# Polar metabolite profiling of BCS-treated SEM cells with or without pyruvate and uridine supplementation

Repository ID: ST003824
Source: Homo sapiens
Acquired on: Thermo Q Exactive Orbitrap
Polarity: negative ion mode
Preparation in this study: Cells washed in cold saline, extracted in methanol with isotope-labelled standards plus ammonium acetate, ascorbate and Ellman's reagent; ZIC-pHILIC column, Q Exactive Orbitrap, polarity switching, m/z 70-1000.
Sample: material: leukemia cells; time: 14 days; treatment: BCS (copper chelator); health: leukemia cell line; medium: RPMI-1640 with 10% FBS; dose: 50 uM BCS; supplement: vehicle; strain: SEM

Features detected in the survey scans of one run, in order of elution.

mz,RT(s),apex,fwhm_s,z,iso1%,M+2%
156.001,330,1.3e6,6,-,-,-
184.022,333,1.1e6,10,-,-,-
138.968,335,1.4e6,10,-,-,-
303.957,337,8.4e5,15,-,-,-
273.968,339,1.2e6,7,-,-,-
258.098,341,1.3e6,8,-,-,-
200.013,342,1.3e6,9,-,-,-
241.974,342,1.1e6,7,-,-,-
230.007,343,1.0e6,4,-,-,-
243.987,343,8.8e5,11,-,-,-
310.978,343,6.1e5,7,-,-,-
594.978,345,1.1e6,12,-,-,-
120.999,346,9.9e5,16,-,-,-
230.008,346,8.4e5,4,-,-,-
593.981,346,5.3e5,6,-,-,-
587.994,346,3.9e5,17,-,-,-
625.951,346,3.7e5,24,-,-,-
379.978,348,9.3e5,22,-,-,-
75.009,348,8.7e5,24,-,-,-
178.992,348,7.1e5,18,-,-,-
170.019,348,3.7e5,21,-,-,-
199.990,348,3.5e5,9,-,-,-
378.970,348,2.8e5,13,-,-,-
288.917,348,2.8e5,43,-,-,-
294.993,348,2.3e5,28,-,-,-
125.047,349,3.1e5,9,-,-,-
227.201,349,2.1e5,14,-,-,-
322.980,349,2.0e5,4,-,-,-
283.264,351,1.3e6,75,-,-,-
165.997,351,5.6e5,13,-,-,-
297.047,351,3.7e5,12,-,-,-
151.040,351,2.7e5,25,-,-,-
139.998,351,2.4e5,13,-,-,-
245.039,351,2.0e5,7,-,-,-
339.200,351,1.6e5,18,-,-,-
74.991,351,1.4e5,10,-,-,-
241.020,351,1.1e5,9,-,-,-
277.944,351,9.7e4,5,-,-,-
115.076,352,6.8e5,144,-,-,-
256.236,352,4.6e5,58,-,-,-
165.019,352,2.4e5,27,-,-,-
242.176,353,1.2e5,6,-,-,-
586.992,354,1.2e6,26,-,-,-
123.015,354,1.2e6,25,-,-,-
157.123,354,1.0e6,145,-,-,-
182.999,354,6.1e5,21,-,-,-
182.995,354,5.5e5,19,-,-,-
199.170,354,4.8e5,138,-,-,-
166.054,354,3.2e5,33,-,-,-
129.092,354,2.9e5,143,-,-,-
233.154,354,2.6e5,140,-,-,-
143.071,354,2.0e5,134,-,-,-
776.962,354,1.9e5,15,-,-,-
114.019,354,1.7e5,34,-,-,-
263.040,354,1.3e5,15,-,-,-
293.175,355,5.2e5,52,-,-,-
171.139,355,4.3e5,146,-,-,-
101.061,355,3.2e5,61,-,-,-
284.268,355,3.0e5,13,-,-,-
169.000,355,2.8e5,13,-,-,-
325.184,355,2.5e5,46,1,32,-
311.169,355,2.4e5,47,-,-,-
281.248,355,2.3e5,9,-,-,-
381.989,355,2.1e5,25,-,-,-
249.149,355,1.6e5,10,-,-,-
248.002,355,1.2e5,6,-,-,-
247.026,355,1.2e5,12,-,-,-
230.019,355,6.7e4,21,-,-,-
122.025,357,6.0e5,46,-,-,-
144.030,357,3.5e5,25,-,-,-
198.986,357,2.0e5,10,-,-,-
95.980,357,1.4e5,16,-,-,-
405.047,357,1.1e5,12,-,-,-
154.048,357,1.0e5,19,-,-,-
399.961,357,8.4e4,6,-,-,-
160.061,357,7.5e4,12,-,-,-
261.061,358,1.2e5,8,-,-,-
145.014,358,1.3e6,10,-,-,-
87.009,358,7.5e5,10,-,-,-
271.035,358,1.5e5,15,-,-,-
72.993,358,1.2e5,27,-,-,-
291.007,358,1.1e5,9,-,-,-
395.185,359,1.8e5,9,-,-,-
258.010,359,1.4e5,6,-,-,-
288.041,359,1.3e5,22,-,-,-
151.994,360,2.5e5,19,-,-,-
321.000,360,2.1e5,40,-,-,-
94.996,360,1.4e5,4,-,-,-
423.058,360,1.3e5,20,-,-,-
185.155,360,1.3e5,6,-,-,-
194.991,360,1.2e5,10,-,-,-
141.019,360,8.3e4,7,-,-,-
372.955,360,7.4e4,5,-,-,-
395.035,361,2.8e5,11,-,-,-
627.950,361,6.2e4,8,-,-,-
245.028,361,6.1e4,6,-,-,-
599.018,361,5.9e4,6,-,-,-
205.035,361,1.5e5,19,-,-,-
152.035,361,1.2e5,6,-,-,-
222.982,361,9.4e4,9,-,-,-
84.444,361,8.6e4,9,-,-,-
312.172,361,7.4e4,6,-,-,-
290.012,361,7.0e4,4,-,-,-
275.038,362,1.0e5,7,-,-,-
390.036,363,1.3e6,25,-,-,-
135.030,363,9.6e5,75,-,-,-
192.023,363,8.8e5,36,-,-,-
348.029,363,3.4e5,16,1,20,-
219.015,363,2.5e5,24,-,-,-
84.332,363,2.4e5,33,-,-,-
118.014,363,2.1e5,21,-,-,-
422.003,363,1.6e5,22,-,-,-
372.026,363,1.4e5,9,-,-,-
382.982,363,1.4e5,13,-,-,-
154.995,363,1.2e5,12,-,-,-
389.052,363,9.9e4,21,-,-,-
480.071,363,6.0e4,9,-,-,-
287.005,364,6.7e4,12,-,-,-
83.014,364,9.0e5,28,-,-,-
100.012,364,2.1e5,27,-,-,-
418.043,364,1.7e5,11,-,-,-
136.101,364,1.6e5,13,-,-,-
564.021,364,1.4e5,28,-,-,-
250.145,364,9.6e4,3,-,-,-
605.004,364,9.2e4,9,-,-,-
364.052,365,6.2e5,15,1,22,-
248.973,365,4.8e5,123,-,-,-
408.046,365,3.9e5,21,-,-,-
401.057,365,3.2e5,22,-,-,-
384.050,365,2.1e5,13,-,-,-
307.047,365,1.1e5,24,-,-,-
392.036,366,7.3e5,24,1,24,-
71.014,366,5.9e5,16,-,-,-
226.996,366,5.5e5,25,-,-,-
124.988,366,3.1e5,16,-,-,-
112.012,366,2.9e5,16,-,-,-
229.977,366,2.8e5,27,-,-,-
127.004,366,2.6e5,27,-,-,-
407.028,366,2.3e5,11,-,-,-
157.087,366,1.9e5,13,-,-,-
193.024,366,1.9e5,22,-,-,-
80.779,366,1.5e5,7,-,-,-
608.975,366,1.3e5,22,-,-,-
156.001,366,1.0e5,10,-,-,-
277.943,366,9.8e4,11,-,-,-
381.078,366,8.7e4,10,-,-,-
362.807,366,8.5e4,9,-,-,-
425.004,366,8.0e4,10,-,-,-
383.047,367,1.3e6,25,-,-,-
289.037,367,6.2e5,28,1,9,-
365.035,367,5.8e5,15,-,-,-
208.986,367,4.2e5,22,-,-,-
373.022,367,3.7e5,22,-,-,-
390.048,367,3.1e5,36,-,-,-
321.046,367,2.4e5,13,-,-,-
228.993,367,2.3e5,10,-,-,-
415.010,367,1.5e5,15,-,-,-
100.004,367,9.4e4,15,-,-,-
248.002,367,7.8e4,25,-,-,-
517.212,367,7.4e4,7,-,-,-
469.010,367,6.7e4,9,-,-,-
274.893,367,6.6e4,6,-,-,-
556.024,368,9.9e5,37,-,-,-
427.054,368,1.9e5,28,-,-,-
558.023,368,7.0e4,19,-,-,-
165.040,369,1.1e6,40,-,-,-
115.003,369,3.9e5,31,-,-,-
98.025,369,1.4e5,19,-,-,-
157.050,369,9.7e4,10,-,-,-
156.996,369,9.2e4,13,-,-,-
169.087,369,8.8e4,6,-,-,-
814.921,369,8.6e4,6,-,-,-
382.063,369,7.4e4,12,-,-,-
87.045,370,3.6e5,72,-,-,-
171.066,370,1.3e5,30,-,-,-
146.025,370,1.2e5,30,-,-,-
142.014,370,1.1e5,12,-,-,-
146.017,370,9.8e4,15,-,-,-
112.004,370,8.5e4,10,-,-,-
291.007,370,6.9e4,12,-,-,-
204.012,370,6.7e4,19,-,-,-
573.031,371,1.4e5,21,-,-,-
234.033,371,4.6e5,25,1,25,-
246.018,371,3.7e5,52,-,-,-
120.999,371,2.6e5,13,-,-,-
106.996,371,2.3e5,6,-,-,-
113.991,371,1.7e5,27,-,-,-
527.042,371,1.7e5,10,-,-,-
197.976,371,1.6e5,4,-,-,-
509.033,371,1.6e5,17,-,-,-
172.025,371,1.3e5,37,-,-,-
210.983,371,1.1e5,13,-,-,-
80.891,371,7.8e4,9,-,-,-
255.018,371,7.5e4,15,-,-,-
187.022,373,3.2e5,48,-,-,-
73.029,373,2.3e5,41,-,-,-
175.013,373,1.4e5,19,-,-,-
151.981,373,1.4e5,13,-,-,-
122.007,373,7.8e4,6,-,-,-
231.012,373,7.3e4,7,-,-,-
198.060,373,7.1e4,13,-,-,-
372.956,373,6.7e4,10,-,-,-
210.034,373,6.5e4,6,-,-,-
326.188,373,5.9e4,6,-,-,-
337.012,374,1.1e6,79,-,-,-
80.780,374,2.4e5,7,-,-,-
218.023,374,1.5e5,51,-,-,-
154.995,374,1.3e5,10,-,-,-
139.005,374,1.2e5,16,-,-,-
187.097,374,9.7e4,13,-,-,-
349.014,374,6.4e4,12,-,-,-
275.037,376,1.0e5,24,-,-,-
236.005,376,2.4e5,38,-,-,-
198.986,376,1.7e5,25,-,-,-
802.932,376,1.1e5,10,-,-,-
394.762,376,9.5e4,15,-,-,-
185.112,376,8.5e4,12,-,-,-
113.061,376,6.3e4,6,-,-,-
557.023,377,3.0e5,27,-,-,-
143.108,377,7.9e5,59,-,-,-
780.952,377,3.6e5,48,1,34,27
277.018,377,3.4e5,44,-,-,-
164.989,377,2.8e5,18,-,-,-
106.996,377,2.4e5,6,-,-,-
563.007,377,1.5e5,30,-,-,-
233.015,377,9.6e4,15,-,-,-
250.144,377,9.5e4,6,-,-,-
169.016,377,8.6e4,9,-,-,-
129.030,377,7.9e4,15,-,-,-
171.987,377,7.1e4,9,-,-,-
369.003,379,1.5e5,63,-,-,-
156.001,379,1.2e5,13,-,-,-
131.035,379,1.0e5,18,-,-,-
152.035,379,8.4e4,10,-,-,-
363.176,379,7.3e4,31,-,-,-
269.211,379,6.7e4,22,-,-,-
419.068,379,6.6e4,12,-,-,-
100.004,379,6.0e4,7,-,-,-
113.024,380,1.1e5,6,-,-,-
275.133,380,8.1e4,25,-,-,-
127.076,380,6.9e4,7,-,-,-
274.988,382,9.4e4,6,-,-,-
254.015,382,8.5e5,45,-,-,-
729.996,382,3.2e5,37,-,-,-
123.009,382,2.7e5,53,-,-,-
362.969,382,2.6e5,30,-,-,-
197.977,382,1.5e5,9,-,-,-
187.042,382,1.5e5,22,-,-,-
744.987,382,1.3e5,31,-,-,-
158.127,382,1.0e5,42,-,-,-
103.003,382,9.5e4,9,-,-,-
362.813,382,6.8e4,16,-,-,-
154.963,382,6.6e4,9,-,-,-
154.047,382,6.5e4,15,-,-,-
274.006,382,5.9e4,7,-,-,-
394.912,383,5.7e5,4,-,-,-
395.008,383,4.9e5,4,-,-,-
394.923,383,4.8e5,6,-,-,-
398.957,383,3.2e5,3,-,-,-
275.980,383,2.9e5,3,-,-,-
303.975,383,2.3e5,3,-,-,-
394.752,383,1.7e5,19,-,-,-
363.039,383,1.5e5,54,-,-,-
231.990,383,8.8e4,2,-,-,-
146.017,383,8.1e4,6,-,-,-
793.942,383,7.7e4,7,-,-,-
320.006,383,5.9e4,4,-,-,-
363.030,385,1.4e5,42,-,-,-
203.082,385,5.1e5,18,-,-,-
154.003,385,1.5e5,7,-,-,-
294.179,385,1.1e5,15,-,-,-
187.097,385,1.1e5,13,-,-,-
203.017,385,8.3e4,9,-,-,-
308.989,385,7.6e4,16,-,-,-
94.995,385,7.4e4,13,-,-,-
269.249,385,6.8e4,9,-,-,-
131.071,385,6.1e4,6,-,-,-
217.020,386,9.9e5,61,-,-,-
154.057,386,7.2e5,18,-,-,-
148.044,386,3.7e5,18,-,-,-
80.780,386,3.6e5,22,-,-,-
278.012,386,2.3e5,30,-,-,-
247.011,386,2.1e5,30,-,-,-
197.996,386,1.6e5,13,-,-,-
460.900,386,1.6e5,50,-,-,-
154.996,386,1.2e5,13,-,-,-
80.891,386,1.0e5,19,-,-,-
116.035,386,8.9e4,18,-,-,-
385.978,386,8.9e4,15,-,-,-
721.001,386,7.9e4,12,-,-,-
796.925,386,7.8e4,9,-,-,-
90.750,386,7.7e4,34,-,-,-
134.046,386,7.6e4,6,-,-,-
309.171,386,6.6e4,4,-,-,-
312.172,386,6.3e4,4,-,-,-
425.988,388,3.4e5,26,-,-,-
561.987,388,1.4e5,30,-,-,-
98.025,388,9.6e4,21,-,-,-
241.217,388,9.4e4,30,-,-,-
103.040,388,7.1e4,13,-,-,-
557.023,389,2.0e5,19,1,23,-
577.002,389,1.2e5,54,-,-,-
352.015,389,4.3e5,81,-,-,-
353.007,389,2.6e5,69,-,-,-
261.010,389,2.0e5,35,-,-,-
350.004,389,1.3e5,9,-,-,-
209.002,389,1.2e5,48,-,-,-
197.994,389,1.1e5,9,-,-,-
124.022,389,9.9e4,22,-,-,-
142.014,389,8.7e4,10,-,-,-
297.153,389,8.7e4,18,-,-,-
288.034,389,7.8e4,6,-,-,-
173.082,389,7.4e4,18,-,-,-
198.060,389,7.4e4,16,-,-,-
152.035,389,6.8e4,7,-,-,-
176.028,389,6.2e4,7,-,-,-
275.044,390,1.1e5,39,-,-,-
335.058,390,6.0e4,15,-,-,-
111.020,391,7.9e4,19,-,-,-
119.035,391,7.8e4,15,-,-,-
177.092,391,7.4e4,10,-,-,-
232.007,391,6.0e4,18,-,-,-
384.975,392,3.5e5,55,-,-,-
275.001,392,1.7e5,10,-,-,-
749.983,392,1.5e5,18,-,-,-
154.995,392,8.5e4,6,-,-,-
317.043,392,6.8e4,18,-,-,-
264.160,394,1.5e5,132,-,-,-
153.990,394,1.2e5,6,-,-,-
458.980,394,1.1e5,20,-,-,-
118.041,394,7.0e4,6,-,-,-
169.016,394,6.8e4,6,-,-,-
748.980,395,3.7e5,39,-,-,-
220.007,395,8.4e4,6,-,-,-
159.066,395,8.3e4,7,-,-,-
367.990,397,7.8e4,6,-,-,-
229.986,398,9.9e5,3,1,7,-
350.976,398,7.4e5,3,-,-,-
276.987,398,6.6e5,3,1,17,-
398.959,398,5.5e5,4,-,-,-
426.937,398,5.0e5,4,1,14,-
273.976,398,3.5e5,3,-,-,-
275.980,398,3.3e5,3,-,-,-
261.980,398,3.0e5,4,-,-,-
303.975,398,3.0e5,3,-,-,-
625.951,398,2.7e5,3,1,26,-
584.976,398,2.1e5,10,-,-,-
262.988,398,1.5e5,6,-,-,-
812.923,398,5.4e5,6,-,-,-
394.761,398,1.8e5,4,-,-,-
151.981,398,1.8e5,9,-,-,-
587.994,398,1.4e5,7,-,-,-
200.986,398,1.3e5,36,-,-,-
154.996,398,1.1e5,7,-,-,-
154.962,398,1.1e5,6,-,-,-
145.050,398,1.0e5,33,-,-,-
715.014,398,9.8e4,16,-,-,-
183.102,398,8.8e4,16,-,-,-
177.092,398,7.5e4,6,-,-,-
134.046,398,7.4e4,7,-,-,-
205.035,398,6.7e4,7,-,-,-
255.018,398,6.5e4,11,-,-,-
84.444,398,6.0e4,12,-,-,-
458.902,399,2.5e5,75,-,-,-
382.983,399,7.3e4,12,-,-,-
171.066,400,1.1e5,13,-,-,-
553.003,402,1.1e6,31,1,25,-
258.985,403,7.5e5,3,-,-,-
177.040,403,6.8e5,79,-,-,-
229.986,403,5.2e5,3,-,-,-
108.003,403,2.1e5,9,-,-,-
699.020,403,1.6e5,36,-,-,-
198.986,403,1.5e5,27,-,-,-
185.155,403,1.4e5,63,-,-,-
781.954,403,1.3e5,12,1,79,-
208.986,403,1.2e5,6,-,-,-
277.943,403,1.2e5,3,-,-,-
169.087,403,1.1e5,41,-,-,-
353.017,403,9.6e4,8,-,-,-
260.980,403,8.7e4,7,-,-,-
161.045,403,8.6e4,6,-,-,-
214.009,403,7.4e4,8,-,-,-
269.212,403,6.6e4,30,-,-,-
274.982,404,9.3e4,12,-,-,-
362.946,404,9.0e4,14,-,-,-
134.025,404,8.9e4,11,-,-,-
199.018,406,9.6e4,9,-,-,-
518.016,406,5.9e4,27,-,-,-
150.042,407,1.2e5,9,-,-,-
275.001,407,1.1e5,6,-,-,-
154.003,407,1.0e5,12,-,-,-
138.014,407,6.2e4,6,-,-,-
229.986,409,9.8e5,3,-,-,-
260.992,409,6.5e5,3,1,14,-
350.975,409,4.8e5,3,1,14,14
812.923,409,3.7e5,6,-,-,-
276.987,409,3.6e5,3,1,12,-
273.976,409,2.3e5,3,-,-,-
275.979,409,2.2e5,3,-,-,-
303.974,409,1.8e5,3,-,-,-
